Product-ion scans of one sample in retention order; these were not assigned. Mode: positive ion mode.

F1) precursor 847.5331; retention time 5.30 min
87.044:32 89.059:74 102.066:66 124.079:64 133.085:144 146.094:39 166.088:36 177.111:70 301.154:31 339.266:90 357.277:999 358.281:250 359.283:53 375.286:39

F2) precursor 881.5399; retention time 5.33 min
89.059:42 133.085:95 177.110:31 301.153:35 331.261:64 337.249:64 339.265:63 355.261:999 356.264:235 357.277:776 358.281:203 371.255:35 373.272:848 374.276:213 375.283:49 391.284:87

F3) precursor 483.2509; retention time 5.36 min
95.085:60 109.101:92 121.101:70 133.098:63 135.116:83 147.116:91 149.095:175 149.131:73 159.116:103 161.131:63 162.111:999 163.115:128 163.146:80 165.088:58 175.110:63 175.146:56 189.125:66 189.160:61 201.163:73 203.176:79 215.179:125 255.208:84 283.243:121 365.319:64 383.329:273 384.332:58 401.340:74 424.177:155

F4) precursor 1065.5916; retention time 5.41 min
180.103:230 303.173:999 304.176:175 305.186:167 313.153:35 468.254:107 469.251:36 470.266:63 593.338:205 594.340:87 595.353:183 596.356:57 615.320:142 616.322:34 617.334:120 618.340:32

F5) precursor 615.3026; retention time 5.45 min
133.083:31 146.054:49 180.098:144 190.081:31 202.080:494 203.083:50 303.164:69 313.146:999 314.148:174 315.160:59 325.146:485 326.150:93 329.112:33 347.123:39 365.133:34 367.154:39 490.223:75 615.304:312

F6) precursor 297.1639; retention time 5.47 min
106.063:86 108.080:35 109.063:38 110.058:190 120.078:110 121.086:58 124.072:157 125.080:315 126.088:258 131.070:868 132.077:106 134.094:52 136.073:129 138.089:95 140.075:127 148.072:38 154.072:391 164.068:205 166.083:999 167.086:102 179.091:106 180.098:619 181.103:68 211.118:58 271.139:183 285.154:93

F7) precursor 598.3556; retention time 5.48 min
180.099:999 181.102:167 303.165:183 304.168:74 305.176:46 470.255:35

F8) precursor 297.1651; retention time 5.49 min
106.063:69 108.079:52 110.058:165 120.077:65 121.087:53 123.078:45 124.070:100 125.081:182 126.089:222 131.071:630 132.078:99 134.094:39 136.074:101 138.089:68 140.077:65 154.073:298 159.113:36 164.068:151 166.083:999 167.087:108 168.098:82 179.092:90 180.098:697 181.102:81 211.119:53 271.140:150 272.143:34 285.153:73

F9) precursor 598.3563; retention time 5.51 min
180.099:999 181.102:165 182.104:34 303.165:199 304.168:77 305.175:47 345.175:31 470.257:44

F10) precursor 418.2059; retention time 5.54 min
93.067:50 95.084:56 97.063:56 121.099:88 123.079:63 130.063:999 131.064:126 133.098:56 135.115:67 145.097:62 147.114:86 161.130:95 162.111:100 165.087:103 173.127:60 175.146:63 201.160:54 213.159:63 229.130:253 230.133:68 271.143:69 289.149:769 290.151:99 301.150:350 302.154:114 381.308:51 383.326:48 415.296:70

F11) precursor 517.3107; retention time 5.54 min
97.063:85 107.083:71 123.040:106 123.115:70 133.098:80 137.055:66 147.114:74 149.130:67 159.113:135 161.131:157 165.087:72 197.076:70 199.145:77 201.159:91 213.160:161 215.175:99 227.174:66 237.108:108 255.206:96 269.131:84 365.315:281 366.321:96 383.326:385 384.330:108 401.333:171 463.281:999 464.284:314 465.283:70

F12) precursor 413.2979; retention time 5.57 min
93.068:215 95.084:209 97.063:190 105.067:256 107.083:353 109.100:284 119.082:185 121.100:251 123.078:202 133.098:276 135.114:219 145.097:234 147.114:336 159.116:262 161.129:286 162.109:364 171.115:264 173.128:266 187.145:229 211.144:198 223.091:207 227.170:279 241.193:205 253.190:225 255.206:252 367.296:361 368.307:252 413.299:999

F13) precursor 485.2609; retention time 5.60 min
95.084:92 99.043:60 107.083:57 109.098:70 111.078:51 121.100:66 123.040:73 123.079:89 133.099:66 135.114:61 137.057:58 145.097:64 147.114:65 149.094:69 151.071:61 161.130:57 162.110:999 163.112:144 165.085:68 169.084:55 175.145:62 177.086:71 189.125:69 289.148:72 324.164:85 403.350:79 413.302:85 426.192:148

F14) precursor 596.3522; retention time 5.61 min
89.057:165 102.066:65 123.077:65 124.074:74 133.086:107 151.073:114 165.089:767 166.090:120 177.088:96 177.108:105 180.099:999 181.103:168 191.104:91 203.103:160 205.119:134 209.074:64 217.121:154 295.147:66 303.165:317 304.170:67 323.144:68 343.158:73 344.168:137 411.321:160 439.313:476 440.317:170 457.325:305 458.324:95

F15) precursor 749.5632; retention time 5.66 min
89.059:141 97.063:89 101.059:81 102.066:105 123.039:106 123.078:207 124.082:87 133.082:263 137.094:75 139.075:72 177.108:152 181.083:79 181.120:65 211.091:75 253.105:68 253.138:67 344.170:97 355.259:328 356.265:113 357.148:82 357.275:999 358.279:235 359.288:115 373.269:161 374.273:105 375.286:82 385.175:65 391.278:70

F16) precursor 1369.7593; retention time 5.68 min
323.270:67 341.281:123 342.284:34 359.291:999 360.294:263 361.298:42 699.565:62 700.570:37 717.573:63 718.576:35

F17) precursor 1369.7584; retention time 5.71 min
323.269:81 341.280:120 342.283:39 359.291:999 360.295:287 361.297:35 391.281:48 699.565:53 700.565:40 717.574:63

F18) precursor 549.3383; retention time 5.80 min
124.075:115 136.111:496 137.114:34 164.068:51 180.100:999 181.103:136 189.162:42 259.177:421 260.181:71 299.173:295 300.179:221 301.185:44 303.167:418 304.172:103 424.254:113 425.260:35 453.332:35 547.368:34

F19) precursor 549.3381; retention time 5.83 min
124.074:128 136.110:514 137.113:52 164.068:56 180.100:999 181.104:124 259.178:383 260.181:73 299.173:310 300.179:201 301.182:50 303.168:344 304.170:62 424.256:97 425.257:44

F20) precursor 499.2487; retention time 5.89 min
97.065:152 99.042:171 109.100:145 119.083:151 121.100:244 123.042:211 123.079:400 135.115:152 137.055:158 137.095:134 149.094:148 159.118:184 165.088:168 175.144:153 179.103:210 181.082:321 191.141:140 195.094:199 209.077:137 223.090:158 235.127:189 237.109:344 383.325:176 384.330:141 399.324:999 400.326:305 401.338:158 497.273:193

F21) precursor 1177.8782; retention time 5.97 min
339.266:112 357.277:999 358.280:484 359.283:60 375.287:328 376.290:89 393.297:39 767.577:54 785.587:265 786.590:151 787.594:40

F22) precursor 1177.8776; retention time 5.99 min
339.266:64 357.277:999 358.280:266 359.283:33 375.287:171 376.291:45 785.587:122 786.591:66

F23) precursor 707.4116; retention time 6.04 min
149.058:999 150.062:100 263.235:34 281.246:57 357.277:129 358.281:31

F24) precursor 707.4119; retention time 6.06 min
105.033:36 149.059:999 150.062:117 281.246:34 357.277:104

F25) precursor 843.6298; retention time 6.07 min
97.063:79 101.058:38 115.075:36 123.079:45 137.057:38 139.074:37 165.091:76 177.088:47 181.081:44 195.101:67 197.078:48 235.134:37 237.111:37 253.137:34 255.121:36 295.150:36 357.277:237 358.283:74 379.300:88 383.330:35 395.291:66 397.309:999 398.312:357 399.312:46 413.270:38 413.307:52 415.320:827 416.323:240

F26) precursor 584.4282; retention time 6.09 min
126.054:184 144.064:999 145.068:65 337.104:153 338.106:43 423.362:32

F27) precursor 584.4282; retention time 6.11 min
123.081:35 126.054:199 144.064:999 145.067:91 209.076:37 267.120:68 269.134:37 337.104:293 338.105:55

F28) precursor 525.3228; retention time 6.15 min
109.100:31 137.095:36 149.095:56 165.090:999 166.094:73 205.121:42 209.080:41 245.047:704 246.049:76 267.119:34 337.107:31

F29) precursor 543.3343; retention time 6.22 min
136.076:51 137.096:47 149.094:36 165.054:60 165.090:999 166.092:133 182.080:122 245.047:515 246.051:62

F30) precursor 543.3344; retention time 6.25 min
95.084:37 99.043:42 109.066:35 123.042:125 123.081:48 137.057:38 137.095:39 139.073:41 146.080:67 147.118:41 149.097:44 165.053:52 165.090:999 166.093:111 179.069:39 181.084:61 182.081:89 189.161:35 197.079:82 209.078:64 235.135:39 237.110:35 245.048:395 246.049:45 267.120:38 283.114:43 490.384:52 508.400:72

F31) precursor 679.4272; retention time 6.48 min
89.060:19 123.042:31 123.080:18 124.081:17 133.086:27 137.059:34 163.073:17 183.066:17 195.100:17 197.083:18 209.079:45 237.110:17 253.108:16 255.122:17 295.155:19 335.143:20 335.190:21 335.220:21 337.109:66 337.164:36 339.145:25 341.159:34 365.138:112 366.136:20 621.423:41 677.360:18 677.397:22 679.428:999

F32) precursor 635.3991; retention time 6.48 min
97.065:36 121.100:14 123.041:33 123.082:16 133.084:18 137.059:19 154.085:21 195.100:19 207.101:14 209.076:13 237.112:26 291.121:19 293.137:36 293.173:24 295.117:52 295.152:52 297.127:15 299.140:13 309.133:18 323.152:17 329.160:17 365.136:134 366.144:25 511.298:14 577.396:48 578.403:19 633.357:20 635.401:999

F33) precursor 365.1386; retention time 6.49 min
81.068:48 95.085:48 97.065:64 105.033:51 107.085:62 109.100:105 113.060:61 115.076:49 123.045:58 123.080:128 137.058:55 149.092:53 151.111:87 163.111:64 170.117:49 175.110:48 177.090:65 179.068:66 191.068:61 221.117:56 223.097:76 237.113:101 249.110:65 293.137:69 303.239:53 363.179:63 363.251:107 365.139:999

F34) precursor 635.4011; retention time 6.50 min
97.066:40 115.073:44 123.042:118 123.080:49 139.076:43 154.087:117 165.090:44 181.084:83 209.078:80 223.095:61 239.128:39 255.122:53 267.124:40 271.122:46 283.124:39 295.119:74 295.153:46 297.138:43 323.147:45 326.139:50 329.159:71 339.171:45 341.159:40 351.182:39 365.141:102 577.406:57 633.360:52 635.399:999

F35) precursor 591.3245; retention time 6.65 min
180.104:368 181.107:43 299.142:40 301.158:999 302.161:195 303.173:170 304.176:31 466.239:137 467.243:42

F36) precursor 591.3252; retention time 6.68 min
180.104:381 181.108:50 299.143:42 301.159:999 302.162:208 303.173:160 304.177:31 466.240:152 467.243:45

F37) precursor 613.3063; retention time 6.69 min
97.066:102 123.042:173 123.082:114 133.088:128 137.060:122 146.058:98 164.081:78 179.108:130 181.084:221 195.104:111 197.081:102 202.087:374 209.081:106 237.111:123 253.106:129 269.140:174 311.151:126 313.157:388 314.160:93 323.144:99 325.155:363 326.161:80 365.142:999 366.142:444 610.028:146 610.364:344 610.695:130 611.029:105

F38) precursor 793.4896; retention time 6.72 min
89.060:42 97.065:22 121.065:22 123.043:31 123.083:26 133.088:79 137.096:24 139.079:21 166.092:30 177.116:59 181.083:22 193.090:21 197.080:22 209.083:49 247.208:31 255.124:22 291.234:39 321.243:72 365.142:44 407.208:25 449.292:23 451.244:24 455.230:41 471.349:32 495.263:28 790.467:21 791.518:25 793.483:999

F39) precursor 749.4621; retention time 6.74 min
89.059:35 113.061:16 121.066:19 123.043:28 123.082:25 124.085:15 133.088:55 147.082:18 165.092:19 166.092:24 177.113:37 247.210:40 253.107:16 271.121:16 291.236:21 329.164:16 363.180:22 365.146:32 403.206:17 407.207:24 409.218:17 443.230:16 451.234:20 471.355:30 472.360:21 495.260:23 747.462:25 749.457:999

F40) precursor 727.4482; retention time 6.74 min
89.061:41 121.066:23 123.043:34 124.083:24 133.087:62 137.060:21 144.078:18 165.092:21 166.091:23 177.116:41 181.085:30 209.082:32 211.097:21 223.098:19 237.111:23 247.208:53 255.121:25 291.233:28 311.150:22 329.160:25 365.142:69 383.174:28 383.207:23 385.188:43 451.244:23 724.440:20 724.507:19 727.444:999

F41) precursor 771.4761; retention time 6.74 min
89.060:41 97.065:45 113.059:26 121.064:29 123.043:122 133.088:95 137.058:45 144.078:30 165.093:31 177.114:54 179.106:26 181.085:34 195.102:40 197.081:44 209.081:28 223.099:36 237.113:27 247.212:32 251.128:30 255.121:31 267.125:34 295.155:30 451.230:48 455.229:35 471.352:101 472.350:25 768.519:32 771.470:999

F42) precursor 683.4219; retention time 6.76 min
89.061:34 97.066:20 121.066:27 123.043:32 123.082:29 133.088:68 137.059:19 149.097:25 166.090:23 177.114:39 181.085:19 197.081:28 209.082:22 221.144:16 237.113:21 247.208:36 253.108:24 265.108:16 291.237:20 311.152:16 337.166:18 339.145:33 341.159:30 365.142:65 366.146:26 680.908:22 681.360:17 683.418:999

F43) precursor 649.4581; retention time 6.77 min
97.066:11 102.068:10 109.067:8 123.043:11 123.079:8 127.077:8 133.088:18 137.058:8 169.087:13 177.114:14 181.088:8 193.086:12 195.103:11 197.082:13 209.079:11 255.124:11 293.138:9 307.158:16 329.162:9 363.183:9 365.142:45 366.146:15 407.212:8 451.237:9 647.328:9 647.380:14 647.439:16 649.460:999

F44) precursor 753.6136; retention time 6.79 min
135.118:74 149.134:115 151.114:31 163.150:94 169.125:30 177.166:66 181.125:42 191.182:42 195.140:100 203.183:33 209.157:64 223.172:44 235.173:35 245.230:42 249.189:83 263.204:73 277.220:34 323.278:116 324.281:31 341.289:175 342.292:45 359.300:999 360.303:281 361.306:36

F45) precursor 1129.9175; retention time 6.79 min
323.278:45 341.289:137 342.292:34 359.300:999 360.303:261 361.306:32

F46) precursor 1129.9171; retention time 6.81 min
149.134:32 195.141:33 249.189:31 323.279:48 341.289:149 342.292:38 359.300:999 360.303:267 361.306:32

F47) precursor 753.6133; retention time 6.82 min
109.102:34 121.102:32 135.118:80 149.134:129 151.114:36 163.150:103 169.124:36 177.166:77 181.125:50 189.166:33 191.182:42 195.141:108 205.162:34 209.157:68 223.172:45 235.173:36 245.230:47 249.188:87 263.205:78 323.278:120 324.282:35 341.289:174 342.292:55 359.300:999 360.303:277 361.307:39

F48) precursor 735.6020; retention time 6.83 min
89.062:72 95.086:60 97.067:67 115.077:88 123.043:113 123.118:69 133.087:94 137.059:138 149.135:98 153.094:79 163.151:135 177.116:107 177.166:79 195.102:85 195.139:136 197.082:114 205.160:81 209.082:87 217.196:70 221.140:59 237.187:60 245.230:58 249.189:192 263.205:93 323.279:122 341.286:169 359.299:999 360.302:244

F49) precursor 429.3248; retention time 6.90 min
121.102:37 149.098:904 150.101:90 429.324:999

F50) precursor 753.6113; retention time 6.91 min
135.118:70 147.118:53 149.134:59 161.135:67 163.150:33 175.150:41 181.125:38 195.139:55 209.156:37 229.163:32 321.263:49 339.273:286 340.276:98 341.285:52 357.284:999 358.287:413 359.298:213 360.301:54 375.294:193 376.298:86 751.528:113

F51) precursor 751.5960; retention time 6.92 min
135.119:73 147.119:38 149.134:40 161.134:66 175.150:49 195.140:39 321.261:48 339.273:282 340.276:73 357.284:999 358.287:274 359.297:111 375.295:149 376.298:47

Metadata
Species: Homo sapiens
MS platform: maXis
Extract: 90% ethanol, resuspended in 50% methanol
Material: feces (swab extract)
Method: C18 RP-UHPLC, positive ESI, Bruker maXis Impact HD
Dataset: feeding study
